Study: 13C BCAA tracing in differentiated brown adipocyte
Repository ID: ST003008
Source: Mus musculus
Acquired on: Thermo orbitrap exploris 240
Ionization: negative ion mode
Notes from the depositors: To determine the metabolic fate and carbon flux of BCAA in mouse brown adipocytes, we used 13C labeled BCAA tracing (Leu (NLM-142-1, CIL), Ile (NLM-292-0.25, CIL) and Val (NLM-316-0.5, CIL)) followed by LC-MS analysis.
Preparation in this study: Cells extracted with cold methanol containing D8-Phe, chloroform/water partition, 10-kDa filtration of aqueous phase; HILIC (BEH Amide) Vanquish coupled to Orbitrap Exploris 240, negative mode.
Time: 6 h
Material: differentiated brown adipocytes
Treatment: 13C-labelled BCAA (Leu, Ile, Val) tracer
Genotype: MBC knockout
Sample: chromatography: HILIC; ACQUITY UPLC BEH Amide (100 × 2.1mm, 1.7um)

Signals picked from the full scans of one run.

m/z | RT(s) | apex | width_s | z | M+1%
266.878 | 66 | 1.1e5 | 11 | - | -
237.081 | 66 | 1.0e5 | 7 | - | -
323.987 | 66 | 9.5e4 | 4 | - | -
94.925 | 66 | 8.6e4 | 26 | - | -
305.877 | 66 | 8.5e4 | 9 | - | -
501.844 | 66 | 8.5e4 | 10 | - | -
576.929 | 66 | 7.9e4 | 10 | - | -
382.912 | 66 | 7.7e4 | 8 | - | -
296.000 | 66 | 6.5e4 | 9 | - | -
135.971 | 66 | 6.4e4 | 8 | - | -
190.943 | 67 | 1.0e6 | 10 | - | -
143.108 | 67 | 5.4e5 | 7 | - | -
353.049 | 67 | 3.9e5 | 12 | - | -
216.985 | 67 | 3.8e5 | 5 | - | -
264.881 | 67 | 2.7e5 | 17 | - | -
614.831 | 67 | 2.6e5 | 12 | - | -
222.913 | 67 | 2.5e5 | 6 | - | -
262.884 | 67 | 2.1e5 | 19 | - | -
425.929 | 67 | 1.7e5 | 6 | - | -
178.923 | 67 | 1.3e5 | 6 | - | -
180.067 | 67 | 1.1e5 | 11 | - | -
239.023 | 67 | 1.1e5 | 9 | - | -
190.944 | 68 | 8.7e5 | 15 | - | -
289.903 | 68 | 5.1e5 | 24 | - | -
250.904 | 68 | 3.4e5 | 24 | - | -
188.937 | 68 | 2.1e5 | 9 | - | -
612.834 | 68 | 1.6e5 | 14 | - | -
489.864 | 68 | 1.5e5 | 17 | - | -
419.867 | 68 | 1.3e5 | 15 | - | -
344.975 | 68 | 1.2e5 | 10 | - | -
347.861 | 68 | 9.7e4 | 14 | - | -
235.974 | 68 | 9.0e4 | 8 | - | -
305.995 | 68 | 8.3e4 | 10 | - | -
203.086 | 69 | 6.0e5 | 32 | - | -
416.866 | 69 | 5.7e5 | 13 | - | -
277.924 | 69 | 2.7e5 | 17 | - | -
190.936 | 69 | 2.1e5 | 10 | - | -
374.880 | 69 | 1.6e5 | 18 | - | -
460.848 | 69 | 1.6e5 | 18 | - | -
351.004 | 69 | 9.9e4 | 10 | - | -
476.822 | 69 | 9.7e4 | 12 | - | -
291.041 | 69 | 8.5e4 | 10 | - | -
103.040 | 69 | 7.5e4 | 5 | - | -
394.923 | 69 | 6.6e4 | 6 | - | -
203.074 | 69 | 9.1e5 | 17 | - | -
406.883 | 69 | 4.4e5 | 16 | - | -
384.901 | 69 | 3.7e5 | 10 | - | -
286.929 | 69 | 2.6e5 | 22 | - | -
487.867 | 69 | 2.5e5 | 8 | - | -
425.059 | 69 | 1.8e5 | 9 | - | -
201.071 | 69 | 1.6e5 | 31 | - | -
369.014 | 69 | 1.5e5 | 7 | - | -
485.870 | 69 | 1.5e5 | 18 | - | -
333.885 | 69 | 1.3e5 | 26 | - | -
423.932 | 69 | 1.3e5 | 7 | - | -
458.851 | 69 | 1.2e5 | 9 | - | -
325.185 | 69 | 9.4e4 | 17 | - | -
133.051 | 69 | 8.7e4 | 5 | - | -
290.969 | 69 | 7.3e4 | 17 | - | -
365.020 | 70 | 8.9e5 | 7 | 1 | 16
418.863 | 70 | 6.9e5 | 15 | - | -
401.895 | 70 | 5.4e5 | 15 | - | -
326.987 | 70 | 4.6e5 | 18 | - | -
420.860 | 70 | 4.1e5 | 14 | 1 | 27
328.984 | 70 | 3.4e5 | 16 | - | -
273.955 | 70 | 1.7e5 | 17 | - | -
288.934 | 70 | 1.7e5 | 20 | - | -
213.035 | 70 | 1.5e5 | 8 | - | -
354.052 | 70 | 1.0e5 | 12 | - | -
161.036 | 70 | 7.9e4 | 5 | - | -
349.858 | 70 | 7.8e4 | 12 | - | -
163.040 | 71 | 6.2e5 | 14 | - | -
249.113 | 71 | 6.2e5 | 17 | - | -
101.024 | 71 | 4.5e5 | 8 | - | -
211.038 | 71 | 3.0e5 | 8 | - | -
202.060 | 71 | 2.2e5 | 11 | - | -
292.858 | 71 | 2.0e5 | 6 | - | -
323.010 | 71 | 1.9e5 | 8 | - | -
519.297 | 71 | 1.5e5 | 6 | - | -
185.013 | 71 | 1.3e5 | 9 | - | -
462.845 | 71 | 1.2e5 | 15 | - | -
193.072 | 71 | 1.1e5 | 7 | - | -
360.903 | 71 | 1.0e5 | 21 | - | -
508.313 | 71 | 1.0e5 | 5 | - | -
417.931 | 71 | 8.4e4 | 4 | - | -
190.944 | 72 | 9.0e5 | 7 | - | -
165.894 | 72 | 7.9e5 | 6 | - | -
163.897 | 72 | 7.9e5 | 6 | - | -
175.061 | 72 | 1.5e5 | 10 | - | -
325.007 | 72 | 1.4e5 | 6 | - | -
182.825 | 72 | 1.3e5 | 3 | - | -
250.872 | 72 | 1.3e5 | 6 | - | -
178.844 | 72 | 1.3e5 | 4 | - | -
309.171 | 72 | 1.2e5 | 18 | - | -
99.009 | 72 | 1.1e5 | 17 | - | -
372.166 | 72 | 8.5e4 | 8 | - | -
295.182 | 72 | 7.4e4 | 9 | - | -
375.100 | 73 | 3.6e5 | 5 | - | -
373.102 | 73 | 2.9e5 | 7 | 1 | 22
423.062 | 73 | 2.8e5 | 9 | - | -
293.125 | 73 | 2.2e5 | 8 | - | -
202.098 | 73 | 2.1e5 | 33 | - | -
248.874 | 73 | 1.6e5 | 4 | - | -
487.129 | 73 | 1.5e5 | 5 | - | -
143.913 | 73 | 1.1e5 | 5 | - | -
507.114 | 73 | 1.1e5 | 8 | - | -
271.077 | 73 | 9.9e4 | 4 | - | -
290.860 | 73 | 9.8e4 | 3 | - | -
134.895 | 73 | 8.8e4 | 47 | - | -
141.914 | 73 | 8.7e4 | 7 | - | -
296.099 | 74 | 2.2e5 | 7 | - | -
116.043 | 74 | 2.1e5 | 5 | - | -
306.156 | 74 | 1.9e5 | 7 | - | -
505.117 | 74 | 1.6e5 | 7 | - | -
348.020 | 74 | 1.4e5 | 13 | - | -
276.930 | 74 | 1.3e5 | 21 | - | -
253.040 | 74 | 1.3e5 | 53 | - | -
263.129 | 74 | 1.0e5 | 10 | - | -
407.017 | 74 | 8.7e4 | 3 | - | -
98.025 | 74 | 7.6e4 | 13 | - | -
483.135 | 75 | 8.0e5 | 8 | 1 | 30
140.986 | 75 | 3.6e5 | 67 | - | -
221.155 | 75 | 2.0e5 | 7 | - | -
278.057 | 75 | 1.9e5 | 6 | - | -
269.080 | 75 | 1.6e5 | 10 | - | -
113.991 | 75 | 1.5e5 | 6 | - | -
378.153 | 75 | 1.4e5 | 8 | - | -
201.007 | 75 | 1.2e5 | 30 | - | -
325.114 | 75 | 1.1e5 | 7 | - | -
454.193 | 75 | 7.9e4 | 8 | - | -
156.999 | 75 | 7.5e4 | 15 | - | -
120.060 | 76 | 4.7e5 | 6 | - | -
129.092 | 76 | 3.5e5 | 9 | - | -
429.259 | 76 | 2.8e5 | 6 | - | -
120.062 | 76 | 2.5e5 | 3 | - | -
202.052 | 76 | 1.9e5 | 23 | - | -
346.013 | 76 | 1.3e5 | 11 | - | -
350.017 | 76 | 1.0e5 | 15 | - | -
136.108 | 76 | 7.3e4 | 19 | - | -
348.010 | 76 | 7.0e4 | 10 | - | -
329.153 | 76 | 6.6e5 | 8 | 1 | 21
236.105 | 76 | 3.4e5 | 8 | - | -
229.145 | 76 | 2.2e5 | 8 | - | -
190.958 | 76 | 2.2e5 | 6 | - | -
321.005 | 76 | 1.8e5 | 13 | - | -
203.962 | 76 | 1.2e5 | 4 | - | -
414.240 | 76 | 1.1e5 | 4 | - | -
201.059 | 76 | 9.6e4 | 20 | - | -
157.051 | 77 | 3.2e5 | 7 | - | -
202.093 | 77 | 2.0e5 | 10 | - | -
422.078 | 77 | 1.8e5 | 12 | - | -
424.075 | 77 | 1.5e5 | 8 | - | -
340.118 | 77 | 1.2e5 | 9 | - | -
212.075 | 77 | 8.1e4 | 10 | - | -
203.049 | 77 | 7.6e4 | 10 | - | -
281.249 | 77 | 7.5e4 | 13 | - | -
272.102 | 77 | 6.8e4 | 8 | - | -
295.115 | 78 | 4.1e5 | 8 | - | -
268.096 | 78 | 2.1e5 | 7 | - | -
309.115 | 78 | 2.0e5 | 9 | - | -
89.043 | 78 | 1.5e5 | 10 | - | -
323.003 | 78 | 1.4e5 | 10 | - | -
209.009 | 78 | 1.1e5 | 7 | - | -
431.994 | 78 | 1.1e5 | 10 | - | -
409.046 | 78 | 9.5e4 | 22 | - | -
91.040 | 78 | 8.6e4 | 16 | - | -
164.002 | 79 | 9.0e5 | 9 | - | -
292.140 | 79 | 2.5e5 | 8 | - | -
252.101 | 79 | 2.1e5 | 9 | - | -
101.036 | 79 | 2.1e5 | 8 | - | -
179.038 | 79 | 1.7e5 | 11 | - | -
211.059 | 79 | 1.5e5 | 10 | - | -
92.928 | 79 | 1.4e5 | 36 | - | -
123.979 | 79 | 1.3e5 | 32 | - | -
195.032 | 79 | 1.3e5 | 10 | - | -
117.046 | 79 | 9.0e4 | 5 | - | -
267.129 | 79 | 8.9e4 | 7 | - | -
273.105 | 79 | 8.7e4 | 9 | - | -
505.082 | 79 | 7.9e4 | 12 | - | -
406.972 | 79 | 6.3e4 | 8 | - | -
220.054 | 80 | 1.0e6 | 10 | - | -
278.122 | 80 | 6.7e5 | 11 | - | -
106.078 | 80 | 4.7e5 | 11 | - | -
231.064 | 80 | 2.1e5 | 10 | - | -
164.056 | 80 | 2.1e5 | 8 | - | -
368.202 | 80 | 2.0e5 | 8 | - | -
243.899 | 80 | 1.9e5 | 29 | - | -
113.991 | 80 | 1.8e5 | 12 | - | -
233.053 | 80 | 1.5e5 | 10 | - | -
287.121 | 80 | 1.5e5 | 10 | - | -
293.995 | 80 | 1.1e5 | 7 | - | -
273.111 | 80 | 1.1e5 | 11 | - | -
129.059 | 80 | 1.1e5 | 7 | - | -
202.977 | 80 | 1.1e5 | 6 | - | -
219.087 | 80 | 8.5e4 | 5 | - | -
131.062 | 81 | 3.7e5 | 11 | - | -
135.088 | 81 | 2.0e5 | 9 | - | -
236.027 | 81 | 2.0e5 | 9 | - | -
361.244 | 81 | 1.7e5 | 7 | - | -
201.113 | 81 | 1.3e5 | 11 | - | -
